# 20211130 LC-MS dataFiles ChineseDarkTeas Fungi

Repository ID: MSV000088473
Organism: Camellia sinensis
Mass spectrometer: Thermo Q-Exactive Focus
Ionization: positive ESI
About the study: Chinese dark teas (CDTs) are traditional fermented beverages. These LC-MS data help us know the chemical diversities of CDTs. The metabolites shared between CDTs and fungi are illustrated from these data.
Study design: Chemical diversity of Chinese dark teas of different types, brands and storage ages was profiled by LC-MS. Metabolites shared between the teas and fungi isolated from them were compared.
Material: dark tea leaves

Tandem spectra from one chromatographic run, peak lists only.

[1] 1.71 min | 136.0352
78.9972: 72; 80.9928: 47; 97.0079: 154; 99.0035: 206; 104.0086: 63; 111.0235: 54; 113.0192: 415; 122.0195: 999; 136.0352: 268

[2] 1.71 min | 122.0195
60.9868: 39; 78.9973: 108; 80.9928: 39; 97.0079: 281; 99.0035: 140; 104.0086: 44; 122.0195: 999

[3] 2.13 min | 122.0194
60.9868: 44; 78.9973: 97; 80.9929: 38; 97.0079: 256; 99.0035: 137; 104.0087: 48; 122.0195: 999

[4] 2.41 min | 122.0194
60.9868: 44; 78.9973: 105; 80.9928: 37; 97.0079: 251; 99.0035: 141; 104.0087: 48; 120.0238: 10; 122.0195: 999

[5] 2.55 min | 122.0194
60.9868: 36; 78.9972: 101; 80.9928: 39; 97.0079: 247; 99.0035: 124; 104.0087: 43; 122.0195: 999

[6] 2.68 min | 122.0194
60.9868: 43; 78.9973: 100; 80.9928: 40; 97.0078: 253; 99.0035: 133; 104.0087: 43; 122.0195: 999

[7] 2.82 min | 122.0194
60.9869: 41; 78.9972: 100; 80.9927: 45; 97.0079: 256; 99.0035: 138; 104.0086: 34; 122.0195: 999

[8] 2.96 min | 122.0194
60.9868: 42; 78.9973: 100; 80.9928: 34; 97.0079: 250; 99.0035: 129; 104.0088: 45; 122.0195: 999

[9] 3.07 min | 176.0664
55.0547: 166; 84.9598: 42; 99.0035: 94; 122.0194: 66; 135.0398: 161; 153.0505: 999

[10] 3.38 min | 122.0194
60.9868: 43; 78.9973: 98; 80.9928: 39; 97.0079: 263; 99.0035: 132; 104.0087: 41; 122.0195: 999

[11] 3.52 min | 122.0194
60.9869: 41; 78.9973: 83; 80.9928: 36; 97.0079: 268; 99.0035: 136; 104.0088: 42; 122.0195: 999

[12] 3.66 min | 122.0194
60.9869: 26; 78.9973: 103; 80.9928: 40; 97.0079: 263; 99.0035: 145; 104.0087: 44; 122.0195: 999

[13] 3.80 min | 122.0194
60.9869: 39; 78.9973: 91; 80.9928: 38; 97.0079: 262; 99.0035: 135; 104.0088: 47; 122.0196: 999

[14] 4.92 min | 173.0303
80.9930: 45; 97.0077: 51; 99.0035: 275; 104.0086: 73; 122.0195: 750; 132.0037: 222; 150.0144: 999

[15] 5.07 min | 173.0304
80.9931: 98; 99.0035: 226; 104.0087: 156; 122.0195: 616; 132.0038: 250; 150.0145: 999

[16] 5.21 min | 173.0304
80.9928: 71; 99.0033: 170; 104.0090: 71; 122.0194: 719; 131.9682: 43; 132.0039: 339; 149.9781: 58; 150.0146: 999

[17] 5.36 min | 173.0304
80.9930: 58; 97.0078: 71; 99.0035: 285; 104.0084: 64; 122.0196: 760; 132.0038: 226; 150.0145: 999

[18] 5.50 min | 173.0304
80.9930: 63; 97.0080: 61; 99.0035: 286; 104.0086: 66; 122.0195: 770; 132.0038: 233; 150.0145: 999

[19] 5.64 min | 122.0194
56.9652: 187; 60.9869: 138; 66.0839: 20; 70.0128: 48; 78.9974: 186; 79.0180: 321; 80.9930: 31; 88.0234: 99; 97.0078: 156; 99.0034: 145; 122.0195: 999

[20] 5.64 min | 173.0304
80.9927: 61; 97.0079: 72; 99.0035: 263; 104.0086: 72; 122.0195: 816; 132.0037: 255; 150.0145: 999

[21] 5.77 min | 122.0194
56.9653: 182; 60.9868: 57; 70.0128: 130; 78.9973: 134; 79.0181: 275; 88.0232: 105; 97.0080: 163; 99.0035: 52; 110.0997: 24; 122.0196: 999

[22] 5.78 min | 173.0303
80.9930: 50; 97.0078: 64; 99.0035: 263; 104.0089: 68; 122.0195: 719; 126.9987: 43; 132.0038: 224; 150.0145: 999

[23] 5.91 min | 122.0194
56.9652: 159; 60.9868: 120; 70.0129: 109; 78.9972: 137; 79.0181: 364; 80.9930: 141; 88.0235: 99; 97.0080: 209; 99.0034: 151; 104.0088: 33; 122.0196: 999

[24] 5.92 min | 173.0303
80.9930: 45; 97.0079: 59; 99.0034: 260; 104.0088: 47; 122.0195: 716; 132.0038: 201; 150.0145: 999

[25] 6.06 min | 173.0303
80.9928: 54; 97.0081: 61; 99.0034: 279; 104.0088: 61; 122.0195: 691; 132.0038: 178; 150.0144: 999

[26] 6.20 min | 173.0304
80.9930: 58; 97.0078: 60; 99.0035: 261; 104.0088: 69; 122.0195: 786; 132.0038: 217; 150.0145: 999

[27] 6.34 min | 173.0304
80.9927: 69; 97.0079: 56; 99.0035: 291; 104.0089: 63; 122.0195: 737; 132.0037: 210; 150.0145: 999

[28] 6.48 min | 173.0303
80.9931: 41; 97.0079: 63; 99.0035: 281; 104.0087: 60; 122.0195: 729; 132.0039: 215; 150.0145: 999

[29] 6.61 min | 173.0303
80.9930: 47; 97.0079: 71; 99.0035: 301; 104.0087: 66; 122.0195: 777; 132.0038: 251; 150.0145: 999

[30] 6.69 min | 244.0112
118.0652: 20; 119.0738: 27; 120.0767: 157; 156.0391: 170; 157.0427: 393; 202.0442: 74; 203.0479: 281; 244.0115: 999

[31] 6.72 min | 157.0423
92.0578: 52; 119.0689: 400; 120.0766: 999; 157.0427: 972

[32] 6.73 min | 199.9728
118.0654: 193; 119.0733: 391; 137.0152: 42; 141.0103: 55; 154.0421: 999

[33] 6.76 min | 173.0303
80.9930: 53; 85.0927: 40; 99.0036: 236; 104.0089: 211; 122.0194: 545; 122.9394: 41; 132.0038: 283; 150.0145: 999

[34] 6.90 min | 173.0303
80.9929: 45; 97.0080: 70; 99.0035: 293; 104.0087: 76; 122.0195: 750; 132.0038: 203; 150.0145: 999

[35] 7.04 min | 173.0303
80.9927: 50; 97.0080: 70; 99.0035: 295; 104.0088: 84; 122.0195: 764; 132.0038: 194; 150.0145: 999

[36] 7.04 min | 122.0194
56.9652: 196; 60.9869: 33; 70.0128: 69; 78.9973: 70; 79.0180: 336; 80.9930: 26; 88.0234: 124; 97.0078: 297; 99.0034: 131; 104.0089: 33; 122.0195: 999

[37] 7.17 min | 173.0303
80.9931: 134; 99.0034: 168; 104.0090: 157; 122.0196: 693; 132.0040: 234; 150.0144: 999

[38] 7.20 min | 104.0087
60.0812: 70; 60.9581: 999; 72.0280: 53; 78.9683: 42; 78.9971: 43; 81.0145: 585; 90.0198: 196; 97.0079: 554; 99.0033: 156

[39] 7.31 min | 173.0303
80.9928: 80; 97.0079: 70; 99.0036: 284; 104.0088: 83; 122.0195: 800; 132.0038: 204; 150.0145: 999

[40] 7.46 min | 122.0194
56.9652: 244; 60.9868: 24; 70.0127: 114; 78.9974: 96; 79.0181: 405; 80.9930: 29; 88.0234: 126; 97.0078: 328; 99.0035: 156; 104.0088: 37; 122.0195: 999

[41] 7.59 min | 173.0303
80.9928: 57; 97.0079: 69; 99.0034: 292; 104.0088: 51; 122.0195: 789; 132.0037: 224; 150.0145: 999

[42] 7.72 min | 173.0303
80.9931: 67; 99.0034: 244; 104.0091: 124; 122.0194: 696; 132.0036: 265; 150.0145: 999

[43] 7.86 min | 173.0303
80.9928: 67; 99.0033: 338; 104.0090: 209; 122.0195: 815; 132.0039: 351; 150.0142: 999

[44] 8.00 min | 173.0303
80.9930: 41; 99.0034: 202; 104.0090: 161; 122.0194: 666; 132.0039: 238; 150.0144: 999

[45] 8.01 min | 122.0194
56.9653: 171; 60.9868: 44; 61.0077: 22; 61.0516: 15; 78.9971: 98; 79.0180: 340; 80.9930: 28; 88.0233: 78; 97.0079: 223; 99.0036: 99; 104.0088: 27; 109.0772: 18; 122.0194: 999

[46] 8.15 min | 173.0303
80.9929: 118; 99.0033: 223; 104.0087: 163; 122.0195: 623; 132.0040: 220; 150.0144: 999

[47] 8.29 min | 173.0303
80.9927: 54; 97.0080: 74; 99.0035: 289; 104.0087: 60; 122.0195: 739; 132.0037: 218; 150.0144: 999

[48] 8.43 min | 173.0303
80.9926: 57; 97.0078: 65; 99.0035: 269; 104.0085: 62; 122.0195: 751; 132.0038: 203; 150.0144: 999

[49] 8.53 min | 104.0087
60.0812: 129; 60.9581: 999; 72.0094: 120; 78.9973: 46; 81.0145: 537; 90.0199: 66; 97.0079: 341; 99.0034: 167

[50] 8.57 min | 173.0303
80.9928: 52; 97.0078: 45; 99.0034: 267; 104.0086: 60; 122.0195: 726; 132.0038: 241; 150.0145: 999

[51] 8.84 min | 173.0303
80.9931: 103; 99.0036: 245; 104.0087: 169; 122.0195: 726; 132.0039: 245; 150.0144: 999

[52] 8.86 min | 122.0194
56.9653: 245; 60.9868: 37; 61.0075: 18; 70.0128: 112; 78.9973: 78; 79.0181: 378; 80.9930: 35; 88.0233: 117; 97.0079: 320; 99.0036: 121; 104.0088: 37; 122.0195: 999

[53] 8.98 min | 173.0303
80.9929: 52; 97.0078: 61; 99.0035: 279; 104.0087: 50; 122.0195: 749; 126.9985: 40; 132.0038: 220; 150.0144: 999

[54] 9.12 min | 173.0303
80.9928: 59; 97.0081: 68; 99.0035: 297; 104.0088: 63; 122.0195: 776; 126.9985: 46; 132.0037: 215; 150.0145: 999

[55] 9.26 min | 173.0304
80.9929: 55; 97.0078: 51; 99.0035: 269; 104.0088: 66; 122.0196: 690; 132.0039: 201; 150.0145: 999

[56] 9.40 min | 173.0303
80.9928: 134; 99.0034: 191; 104.0087: 182; 122.0195: 642; 132.0037: 311; 150.0144: 999

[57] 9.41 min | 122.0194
56.9652: 263; 60.9868: 27; 70.0128: 116; 78.9971: 80; 79.0181: 431; 80.9930: 30; 88.0233: 107; 97.0078: 316; 99.0035: 155; 104.0086: 41; 120.0238: 23; 122.0195: 999

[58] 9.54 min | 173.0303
80.9929: 51; 97.0081: 56; 99.0035: 267; 104.0089: 62; 122.0195: 767; 132.0037: 235; 150.0145: 999

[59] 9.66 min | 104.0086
58.0656: 64; 60.0810: 45; 60.9580: 999; 72.0092: 178; 78.9971: 51; 81.0146: 514; 90.0199: 190; 97.0078: 364; 99.0034: 167

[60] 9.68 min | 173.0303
80.9929: 106; 99.0034: 225; 104.0088: 113; 122.0194: 663; 132.0038: 249; 150.0145: 999
